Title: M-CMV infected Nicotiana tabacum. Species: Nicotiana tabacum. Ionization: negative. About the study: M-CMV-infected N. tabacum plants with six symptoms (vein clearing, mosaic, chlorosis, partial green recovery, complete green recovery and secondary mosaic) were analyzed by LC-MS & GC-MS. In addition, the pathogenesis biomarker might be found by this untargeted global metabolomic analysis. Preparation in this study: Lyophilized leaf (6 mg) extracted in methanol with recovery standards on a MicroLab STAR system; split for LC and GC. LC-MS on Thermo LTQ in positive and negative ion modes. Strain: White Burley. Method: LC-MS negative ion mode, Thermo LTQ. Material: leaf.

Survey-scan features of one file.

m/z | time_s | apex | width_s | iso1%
190.9 | 34 | 4.6e5 | 2 | 6
95.1 | 34 | 3.0e4 | 2 | -
382.8 | 34 | 1.2e4 | 2 | 10
266.2 | 35 | 4.7e4 | 3 | -
132.9 | 36 | 8.3e6 | 2 | 4
194.8 | 36 | 5.0e5 | 3 | 5
266.7 | 36 | 4.1e5 | 2 | 8
230.9 | 36 | 1.8e5 | 2 | -
115.1 | 36 | 8.8e4 | 2 | -
117.2 | 36 | 5.9e4 | 2 | 5
292.9 | 36 | 2.3e4 | 2 | -
88.4 | 36 | 1.0e4 | 3 | -
392.9 | 36 | 5.9e3 | 4 | -
103.1 | 36 | 5.6e4 | 2 | -
275.1 | 36 | 5.3e4 | 3 | -
145.0 | 36 | 3.7e4 | 2 | -
274.1 | 36 | 1.4e4 | 3 | -
351.0 | 36 | 1.3e4 | 2 | -
207.0 | 36 | 7.7e3 | 2 | -
289.0 | 37 | 3.5e4 | 3 | 24
422.9 | 37 | 2.7e4 | 2 | 27
480.9 | 37 | 2.4e4 | 2 | 37
387.0 | 37 | 1.8e4 | 2 | -
445.0 | 37 | 1.1e4 | 2 | -
424.9 | 37 | 9.4e3 | 2 | -
439.1 | 37 | 8.8e3 | 2 | -
409.0 | 37 | 7.1e3 | 4 | -
191.0 | 37 | 2.5e5 | 2 | 10
146.0 | 37 | 1.4e5 | 2 | 17
173.0 | 37 | 5.1e4 | 2 | 20
232.9 | 37 | 1.5e4 | 3 | -
347.0 | 37 | 1.5e4 | 2 | -
302.0 | 37 | 1.3e4 | 2 | -
232.0 | 37 | 1.2e4 | 4 | -
305.0 | 37 | 9.6e3 | 2 | -
342.9 | 37 | 8.4e3 | 2 | -
349.0 | 37 | 7.7e3 | 3 | -
436.0 | 37 | 6.8e3 | 4 | -
368.9 | 37 | 6.5e3 | 2 | -
421.9 | 37 | 6.2e3 | 2 | -
96.9 | 37 | 5.8e5 | 2 | 5
134.9 | 37 | 2.3e5 | 2 | 18
98.9 | 37 | 2.0e5 | 2 | 4
209.0 | 37 | 1.1e5 | 2 | -
105.0 | 37 | 6.7e4 | 2 | -
80.9 | 37 | 3.0e4 | 2 | -
252.9 | 37 | 2.4e4 | 2 | -
170.9 | 37 | 2.0e4 | 2 | -
227.0 | 37 | 1.7e4 | 1 | -
290.9 | 37 | 1.6e4 | 2 | -
83.0 | 37 | 1.1e4 | 2 | -
201.0 | 37 | 1.1e4 | 2 | -
250.9 | 37 | 9.2e3 | 2 | -
111.0 | 37 | 9.0e3 | 2 | -
229.0 | 37 | 8.9e3 | 2 | -
247.0 | 37 | 8.2e3 | 5 | -
470.0 | 37 | 8.1e3 | 3 | -
119.0 | 37 | 8.0e3 | 2 | -
484.1 | 37 | 7.9e3 | 3 | -
152.9 | 37 | 7.5e3 | 1 | -
325.0 | 37 | 7.1e3 | 2 | -
594.1 | 37 | 7.0e3 | 2 | -
536.9 | 37 | 6.9e3 | 3 | -
303.0 | 37 | 6.9e3 | 2 | -
458.9 | 37 | 6.7e3 | 2 | -
309.0 | 37 | 6.6e3 | 3 | -
93.1 | 37 | 6.4e3 | 1 | -
388.9 | 37 | 6.4e3 | 2 | -
420.1 | 37 | 6.3e3 | 2 | -
556.0 | 37 | 6.3e3 | 2 | -
168.8 | 37 | 6.3e3 | 2 | -
573.9 | 37 | 6.3e3 | 2 | -
310.9 | 37 | 6.1e3 | 4 | -
342.1 | 37 | 6.0e3 | 2 | -
113.0 | 37 | 5.9e3 | 2 | -
535.9 | 37 | 5.9e3 | 3 | -
254.0 | 38 | 1.4e4 | 2 | -
234.9 | 38 | 1.1e4 | 2 | -
498.2 | 38 | 7.0e3 | 2 | -
276.0 | 38 | 6.8e3 | 5 | -
516.9 | 38 | 6.8e3 | 2 | 40
271.0 | 38 | 6.1e3 | 2 | -
551.0 | 38 | 5.9e3 | 4 | -
137.9 | 38 | 2.0e4 | 2 | -
235.9 | 38 | 1.5e4 | 2 | -
236.9 | 38 | 1.3e4 | 2 | -
339.9 | 38 | 7.5e3 | 2 | -
298.8 | 38 | 7.3e3 | 2 | -
120.1 | 38 | 6.8e3 | 4 | -
309.8 | 38 | 6.7e3 | 4 | -
741.7 | 38 | 6.7e3 | 3 | 62
198.0 | 38 | 6.5e3 | 4 | -
549.9 | 38 | 6.3e3 | 5 | -
335.9 | 38 | 5.8e3 | 3 | -
210.0 | 39 | 3.8e4 | 3 | 22
336.8 | 39 | 1.2e4 | 2 | -
337.9 | 39 | 1.0e4 | 2 | -
669.6 | 39 | 8.7e3 | 2 | 58
437.7 | 39 | 8.4e3 | 1 | -
740.6 | 39 | 7.8e3 | 3 | -
539.7 | 39 | 7.7e3 | 2 | -
642.8 | 39 | 7.5e3 | 2 | -
688.9 | 39 | 6.5e3 | 3 | -
505.0 | 39 | 6.2e3 | 3 | -
640.9 | 39 | 5.8e3 | 4 | -
162.9 | 39 | 3.7e5 | 2 | 6
162.0 | 39 | 1.8e5 | 2 | -
263.9 | 39 | 7.7e4 | 2 | -
262.8 | 39 | 5.7e4 | 2 | -
131.0 | 39 | 5.7e4 | 2 | -
261.9 | 39 | 4.3e4 | 2 | -
364.8 | 39 | 3.5e4 | 2 | -
363.7 | 39 | 3.1e4 | 2 | -
465.8 | 39 | 3.0e4 | 2 | 26
362.8 | 39 | 2.5e4 | 2 | -
566.7 | 39 | 2.4e4 | 2 | 32
464.7 | 39 | 2.2e4 | 2 | -
261.0 | 39 | 1.8e4 | 3 | -
361.8 | 39 | 1.8e4 | 2 | -
667.7 | 39 | 1.2e4 | 2 | -
130.0 | 39 | 1.2e4 | 2 | -
565.9 | 39 | 1.1e4 | 3 | -
568.7 | 39 | 1.0e4 | 2 | 36
500.7 | 39 | 9.8e3 | 3 | -
400.7 | 39 | 9.6e3 | 3 | -
603.8 | 39 | 9.4e3 | 2 | 50
666.7 | 39 | 9.3e3 | 2 | -
502.8 | 39 | 9.3e3 | 2 | 46
605.8 | 39 | 7.9e3 | 3 | -
703.5 | 39 | 6.9e3 | 3 | -
869.5 | 39 | 6.9e3 | 3 | -
767.6 | 39 | 6.8e3 | 4 | -
399.9 | 39 | 6.8e3 | 3 | -
770.6 | 39 | 6.5e3 | 3 | 65
565.0 | 39 | 6.4e3 | 3 | -
805.7 | 39 | 6.1e3 | 3 | 47
651.0 | 39 | 5.9e3 | 5 | -
969.4 | 39 | 5.8e3 | 4 | -
123.9 | 40 | 7.2e5 | 4 | -
125.0 | 40 | 2.8e5 | 3 | 4
108.0 | 40 | 2.1e4 | 3 | -
360.8 | 40 | 1.3e4 | 3 | -
450.8 | 40 | 7.5e3 | 3 | -
152.0 | 40 | 7.4e3 | 4 | -
854.5 | 40 | 7.1e3 | 2 | -
300.9 | 40 | 6.9e3 | 4 | -
751.7 | 40 | 6.7e3 | 4 | -
689.9 | 40 | 6.7e3 | 4 | -
287.0 | 40 | 3.6e4 | 2 | 25
118.2 | 40 | 1.0e4 | 3 | -
387.0 | 40 | 9.5e3 | 2 | -
246.0 | 40 | 8.5e3 | 3 | -
512.0 | 40 | 8.5e3 | 5 | -
323.9 | 40 | 7.3e3 | 7 | -
487.0 | 40 | 7.1e3 | 4 | -
510.0 | 40 | 6.8e3 | 2 | -
260.2 | 40 | 6.5e3 | 5 | -
249.1 | 40 | 1.7e5 | 2 | 9
145.1 | 40 | 3.1e4 | 3 | -
268.0 | 40 | 1.9e4 | 3 | -
332.2 | 40 | 1.4e4 | 3 | -
511.0 | 40 | 1.3e4 | 3 | -
230.0 | 40 | 1.1e4 | 3 | -
448.9 | 40 | 1.0e4 | 4 | -
636.1 | 40 | 9.9e3 | 2 | -
377.9 | 40 | 8.2e3 | 3 | -
370.0 | 40 | 7.8e3 | 3 | -
183.1 | 40 | 6.5e3 | 7 | -
280.0 | 40 | 6.1e3 | 4 | -
186.0 | 41 | 7.8e5 | 2 | 8
96.9 | 41 | 2.4e5 | 6 | -
185.2 | 41 | 1.6e5 | 3 | -
373.1 | 41 | 1.3e5 | 2 | 21
191.0 | 41 | 9.4e4 | 3 | 11
222.1 | 41 | 7.9e4 | 2 | -
99.0 | 41 | 7.8e4 | 5 | -
411.1 | 41 | 6.7e4 | 2 | 20
372.3 | 41 | 6.3e4 | 2 | -
366.1 | 41 | 5.9e4 | 2 | 23
286.0 | 41 | 3.8e4 | 3 | -
224.0 | 41 | 3.7e4 | 3 | -
105.0 | 41 | 3.7e4 | 2 | 6
232.1 | 41 | 3.4e4 | 2 | 20
242.1 | 41 | 3.2e4 | 4 | 14
248.1 | 41 | 2.5e4 | 3 | -
410.1 | 41 | 2.3e4 | 2 | -
167.2 | 41 | 2.2e4 | 3 | -
395.1 | 41 | 1.6e4 | 2 | 43
168.2 | 41 | 1.6e4 | 3 | 17
122.2 | 41 | 1.4e4 | 4 | -
371.2 | 41 | 1.3e4 | 2 | -
285.0 | 41 | 1.3e4 | 4 | -
221.0 | 41 | 1.3e4 | 2 | -
104.1 | 41 | 1.1e4 | 2 | -
117.1 | 41 | 1.0e4 | 7 | -
83.0 | 41 | 9.7e3 | 1 | -
434.0 | 41 | 9.3e3 | 2 | -
381.2 | 41 | 9.1e3 | 2 | -
166.2 | 41 | 8.9e3 | 4 | -
270.0 | 41 | 8.8e3 | 2 | -
591.0 | 41 | 7.1e3 | 5 | -
217.1 | 41 | 6.9e3 | 3 | -
239.1 | 41 | 6.8e3 | 3 | -
620.1 | 41 | 6.8e3 | 2 | -
409.0 | 41 | 6.7e3 | 2 | -
179.1 | 41 | 3.1e5 | 2 | 7
133.0 | 41 | 1.4e5 | 5 | -
123.2 | 41 | 4.5e4 | 4 | -
404.0 | 41 | 3.0e4 | 2 | 21
215.1 | 41 | 2.1e4 | 2 | 12
225.1 | 41 | 1.5e4 | 2 | -
388.0 | 41 | 1.2e4 | 3 | -
194.9 | 41 | 1.2e4 | 5 | -
433.1 | 41 | 1.1e4 | 2 | -
143.1 | 41 | 8.5e3 | 3 | -
598.2 | 41 | 7.9e3 | 2 | -
394.2 | 41 | 7.6e3 | 2 | -
435.0 | 41 | 7.6e3 | 3 | -
403.0 | 41 | 7.6e3 | 3 | -
359.1 | 41 | 7.2e3 | 2 | -
226.0 | 42 | 1.5e4 | 5 | -
151.1 | 42 | 1.2e4 | 3 | -
218.9 | 42 | 1.1e4 | 9 | -
397.0 | 42 | 7.0e3 | 4 | 37
426.0 | 42 | 6.3e3 | 3 | -
184.2 | 42 | 1.2e4 | 2 | -
88.1 | 42 | 9.6e3 | 7 | -
207.2 | 42 | 6.5e3 | 3 | -
87.0 | 42 | 3.2e4 | 3 | -
278.8 | 42 | 2.0e4 | 3 | -
149.1 | 42 | 1.7e4 | 7 | -
121.0 | 42 | 1.3e4 | 30 | -
208.0 | 42 | 1.2e4 | 3 | -
137.0 | 43 | 1.1e4 | 7 | -
175.0 | 43 | 7.2e3 | 5 | -
128.1 | 43 | 6.6e3 | 4 | -
160.9 | 43 | 1.3e5 | 8 | -
200.9 | 43 | 9.8e3 | 8 | -
103.1 | 43 | 8.4e3 | 6 | -
256.7 | 43 | 5.8e3 | 5 | -
135.0 | 44 | 5.7e4 | 4 | -
91.1 | 44 | 3.0e4 | 3 | -
260.7 | 44 | 3.0e4 | 7 | -
360.8 | 44 | 6.9e3 | 3 | -
153.0 | 44 | 6.8e3 | 3 | -
119.0 | 44 | 2.3e4 | 20 | -
355.1 | 44 | 9.9e3 | 3 | -
129.0 | 45 | 1.4e4 | 10 | -
101.1 | 45 | 1.2e4 | 12 | -
114.1 | 45 | 8.7e3 | 2 | -
415.2 | 45 | 6.1e4 | 2 | 20
453.2 | 45 | 1.7e4 | 2 | 19
259.0 | 45 | 1.1e4 | 3 | -
437.1 | 45 | 8.7e3 | 3 | 45
298.8 | 45 | 7.4e3 | 7 | -
253.1 | 46 | 3.1e4 | 2 | -
391.1 | 46 | 7.3e3 | 3 | 32
177.0 | 46 | 6.5e3 | 13 | -
176.9 | 47 | 6.6e3 | 10 | -
158.1 | 47 | 6.6e3 | 3 | -
254.1 | 47 | 6.9e3 | 5 | -
236.6 | 47 | 6.2e3 | 17 | -
173.0 | 48 | 8.2e3 | 3 | -
222.6 | 49 | 3.3e4 | 21 | -
341.1 | 50 | 2.2e4 | 2 | 14
116.1 | 52 | 1.5e4 | 3 | -
174.1 | 53 | 7.1e3 | 2 | -
329.1 | 57 | 7.4e3 | 2 | 19
312.6 | 64 | 9.5e3 | 4 | 12
151.0 | 64 | 4.0e5 | 2 | 7
209.0 | 64 | 1.8e4 | 3 | 21
343.0 | 64 | 1.3e4 | 3 | 26
268.7 | 64 | 9.7e3 | 2 | 11
312.8 | 64 | 6.0e3 | 3 | 18
405.2 | 70 | 8.6e3 | 2 | 13
218.1 | 71 | 1.3e5 | 1 | 10
246.9 | 71 | 3.4e4 | 2 | 11
309.1 | 71 | 1.4e4 | 1 | 24
168.0 | 72 | 4.5e4 | 2 | 10
180.0 | 74 | 9.7e3 | 5 | -
187.1 | 75 | 3.2e4 | 2 | 10
242.1 | 75 | 6.8e3 | 3 | 14
244.0 | 77 | 2.5e4 | 2 | 12
297.1 | 77 | 1.4e4 | 2 | 13
329.0 | 81 | 1.7e4 | 2 | 16
243.0 | 83 | 1.9e5 | 2 | 11
315.1 | 83 | 3.5e4 | 1 | 15
306.1 | 83 | 2.3e4 | 2 | 27
279.1 | 83 | 1.0e4 | 2 | 15
304.8 | 83 | 7.1e3 | 2 | -
132.9 | 83 | 7.0e5 | 2 | 6
377.1 | 83 | 1.5e4 | 2 | 16
191.0 | 83 | 9.5e3 | 3 | -
194.9 | 83 | 6.0e3 | 4 | -
130.1 | 84 | 2.5e4 | 3 | -
344.1 | 84 | 9.4e3 | 2 | 21
341.1 | 85 | 7.8e3 | 2 | 16
281.1 | 85 | 5.9e3 | 3 | -
218.0 | 86 | 8.7e4 | 2 | 11
236.9 | 86 | 2.1e4 | 4 | 10
243.0 | 88 | 5.8e4 | 2 | 11
346.1 | 88 | 1.1e4 | 2 | 13
352.9 | 90 | 1.2e4 | 2 | 23
515.2 | 92 | 1.2e4 | 2 | 24
285.0 | 94 | 2.0e4 | 2 | 16
385.1 | 95 | 3.9e4 | 2 | 16
138.0 | 95 | 1.3e4 | 2 | -
282.0 | 96 | 5.3e4 | 1 | 21
134.0 | 96 | 2.2e5 | 2 | 8
299.1 | 96 | 2.7e4 | 2 | 16
197.0 | 96 | 2.0e4 | 2 | 7
293.1 | 97 | 9.2e3 | 2 | 13
353.1 | 97 | 2.9e4 | 3 | 19
260.8 | 98 | 1.0e4 | 2 | 9
414.8 | 98 | 8.7e3 | 2 | 34
446.2 | 99 | 7.3e3 | 1 | 27
293.1 | 100 | 1.3e4 | 2 | 14
309.1 | 101 | 1.3e4 | 2 | 19
154.1 | 101 | 6.5e3 | 2 | -
251.1 | 102 | 1.5e4 | 1 | 8
136.0 | 102 | 6.7e3 | 3 | -
330.2 | 103 | 1.2e4 | 2 | 17
328.1 | 103 | 1.0e4 | 2 | 17
354.9 | 104 | 1.3e4 | 1 | 25
201.1 | 104 | 6.0e3 | 2 | 18
385.1 | 106 | 5.9e3 | 2 | 17
263.0 | 107 | 7.1e3 | 3 | 19
251.1 | 108 | 3.8e4 | 2 | 12
307.1 | 108 | 1.3e4 | 2 | 17
343.2 | 108 | 6.6e3 | 2 | 18
354.9 | 113 | 3.8e4 | 2 | 19
155.1 | 113 | 6.6e3 | 2 | -
172.1 | 115 | 2.0e5 | 2 | 9
171.1 | 115 | 8.9e4 | 2 | -
170.2 | 115 | 6.3e4 | 2 | -
169.1 | 116 | 1.5e4 | 2 | -
164.0 | 117 | 1.6e5 | 2 | 15
353.1 | 117 | 4.3e4 | 2 | 16
337.1 | 117 | 3.6e4 | 2 | 17
176.1 | 117 | 8.3e3 | 2 | -
353.1 | 125 | 8.8e3 | 2 | 19
132.3 | 126 | 1.2e4 | 3 | -
188.1 | 129 | 7.1e3 | 2 | 20
367.2 | 130 | 1.3e4 | 2 | 17
208.1 | 130 | 1.3e6 | 2 | 13
417.1 | 130 | 2.3e5 | 2 | 26
416.3 | 130 | 6.8e4 | 2 | -
625.8 | 130 | 5.7e4 | 2 | 27
254.1 | 130 | 1.5e4 | 1 | -
664.4 | 130 | 1.2e4 | 2 | 25
439.3 | 130 | 1.2e4 | 2 | 30
648.5 | 130 | 1.1e4 | 2 | -
624.7 | 130 | 9.4e3 | 3 | -
649.5 | 130 | 7.5e3 | 2 | 36
415.3 | 130 | 6.3e3 | 2 | -
625.2 | 131 | 1.2e4 | 2 | -
207.0 | 131 | 7.3e4 | 3 | -
203.0 | 132 | 4.0e4 | 1 | -
351.1 | 136 | 7.8e3 | 2 | 17
367.9 | 137 | 3.9e4 | 2 | 18
337.2 | 138 | 9.8e3 | 2 | 19
215.2 | 140 | 7.7e3 | 2 | 14
265.2 | 141 | 6.3e3 | 2 | 12
526.0 | 142 | 3.8e4 | 2 | 22
368.0 | 144 | 9.5e4 | 2 | 17
350.2 | 144 | 1.6e4 | 2 | 20
299.1 | 145 | 1.7e4 | 2 | 17
337.1 | 146 | 2.7e4 | 2 | 16
421.1 | 148 | 1.4e4 | 2 | 21
515.0 | 149 | 1.1e4 | 2 | 24
351.2 | 151 | 2.5e4 | 2 | 15
191.0 | 152 | 1.9e4 | 2 | 13
126.1 | 155 | 3.2e4 | 2 | 14
467.2 | 155 | 1.7e4 | 2 | 24
125.1 | 156 | 6.0e3 | 3 | -
371.2 | 159 | 6.6e3 | 2 | 23
319.0 | 161 | 8.0e4 | 2 | 17
235.1 | 162 | 8.4e3 | 2 | -
261.1 | 164 | 9.5e3 | 2 | 12
319.1 | 165 | 5.3e4 | 2 | 18
175.1 | 166 | 1.1e4 | 2 | 14
670.3 | 167 | 8.0e3 | 2 | 31
144.9 | 168 | 2.0e4 | 35 | -
697.1 | 169 | 6.2e3 | 2 | 33
171.1 | 171 | 1.3e4 | 7 | -
701.4 | 172 | 1.5e4 | 2 | 38
473.0 | 172 | 9.2e3 | 2 | -
303.1 | 172 | 8.8e3 | 2 | 16
819.1 | 173 | 7.5e3 | 2 | 25
387.0 | 174 | 1.5e4 | 2 | 23
837.0 | 174 | 7.0e3 | 2 | 42
893.4 | 175 | 7.8e3 | 2 | 59
379.3 | 175 | 6.0e3 | 3 | 33
686.4 | 176 | 6.6e4 | 2 | 38
92.3 | 176 | 1.6e4 | 4 | -
396.8 | 176 | 1.5e5 | 2 | 27
636.3 | 176 | 6.6e3 | 2 | 39
620.2 | 176 | 6.2e3 | 2 | 43
198.0 | 176 | 1.9e6 | 2 | 10
200.0 | 176 | 6.2e5 | 2 | 10
